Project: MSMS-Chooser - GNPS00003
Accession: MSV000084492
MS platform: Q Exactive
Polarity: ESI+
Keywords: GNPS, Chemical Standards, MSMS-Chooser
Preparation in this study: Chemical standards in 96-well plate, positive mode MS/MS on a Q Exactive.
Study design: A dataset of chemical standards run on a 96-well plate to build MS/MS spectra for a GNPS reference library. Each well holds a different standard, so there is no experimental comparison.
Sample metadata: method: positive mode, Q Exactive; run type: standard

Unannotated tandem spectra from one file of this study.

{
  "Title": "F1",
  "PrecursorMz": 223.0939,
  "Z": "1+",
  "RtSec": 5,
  "mz": [81.0706, 84.9604, 109.1018, 121.1016, 123.0807, 125.0212, 137.0963, 149.0966, 163.1119, 165.0887, 177.1275, 205.0840, 205.1418, 223.0944],
  "intensity": [43, 49, 22, 23, 48, 47, 24, 23, 25, 34, 30, 34, 23, 1000]
}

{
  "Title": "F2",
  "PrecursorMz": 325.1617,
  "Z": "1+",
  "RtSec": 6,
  "mz": [64.9782, 123.0421, 137.0576, 153.1959, 181.0838, 193.0836, 209.0788, 237.1106, 256.9066, 267.1211, 279.1251, 288.9400, 303.6941, 325.1628],
  "intensity": [151, 151, 82, 72, 128, 83, 137, 164, 122, 127, 78, 64, 64, 1000]
}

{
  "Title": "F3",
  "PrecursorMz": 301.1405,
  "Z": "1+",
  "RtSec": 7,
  "mz": [72.0815, 75.0829, 80.0044, 93.9901, 177.0452, 192.1023, 202.7849, 301.1414],
  "intensity": [60, 58, 59, 56, 66, 64, 63, 1000]
}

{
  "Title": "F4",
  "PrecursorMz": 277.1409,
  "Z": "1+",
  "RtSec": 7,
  "mz": [65.9892, 118.8837, 144.0258, 221.1184, 235.1690, 245.0998, 252.9445, 262.9290, 277.1414],
  "intensity": [30, 34, 43, 34, 41, 36, 42, 110, 1000]
}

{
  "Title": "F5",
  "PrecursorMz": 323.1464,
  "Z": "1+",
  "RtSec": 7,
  "mz": [51.8982, 77.0600, 86.0972, 98.9425, 104.0840, 123.0420, 235.1315, 265.1053, 267.0515, 279.8931, 316.1101, 323.1469],
  "intensity": [38, 46, 55, 42, 44, 60, 86, 87, 59, 48, 53, 1000]
}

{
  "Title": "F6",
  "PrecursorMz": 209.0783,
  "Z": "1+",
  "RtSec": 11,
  "mz": [70.0659, 95.0861, 102.0607, 107.0859, 121.0627, 123.0805, 135.0807, 149.0599, 151.0753, 153.0911, 163.1120, 191.0691, 193.1225, 209.0788],
  "intensity": [33, 31, 33, 56, 36, 35, 55, 49, 49, 39, 42, 31, 36, 1000]
}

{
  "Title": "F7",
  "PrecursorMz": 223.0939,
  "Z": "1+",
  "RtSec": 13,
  "mz": [57.9823, 67.9901, 84.9605, 113.9341, 123.0810, 125.0212, 163.0736, 172.0565, 180.8439, 205.0837, 217.1109, 219.7793, 223.0943],
  "intensity": [37, 41, 112, 47, 46, 88, 59, 56, 53, 79, 53, 66, 1000]
}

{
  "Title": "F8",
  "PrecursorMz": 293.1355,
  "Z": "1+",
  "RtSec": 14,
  "mz": [53.0540, 54.0407, 59.0341, 66.9131, 71.9781, 127.1290, 149.0067, 166.8776, 235.0937, 243.9194, 267.3262, 275.1252, 293.1364],
  "intensity": [35, 40, 43, 41, 41, 58, 55, 47, 65, 51, 61, 69, 1000]
}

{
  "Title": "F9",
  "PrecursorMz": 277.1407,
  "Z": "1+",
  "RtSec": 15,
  "mz": [60.0340, 62.9551, 64.9701, 67.0010, 84.0816, 115.9520, 136.0159, 155.0781, 176.9430, 203.1046, 262.9288, 277.1412],
  "intensity": [32, 39, 40, 47, 39, 40, 39, 37, 45, 56, 172, 1000]
}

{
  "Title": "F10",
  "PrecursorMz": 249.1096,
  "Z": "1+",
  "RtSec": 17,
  "mz": [51.0627, 60.0678, 84.9606, 191.0680, 203.1046, 231.0996, 249.1099],
  "intensity": [52, 49, 66, 146, 182, 61, 1000]
}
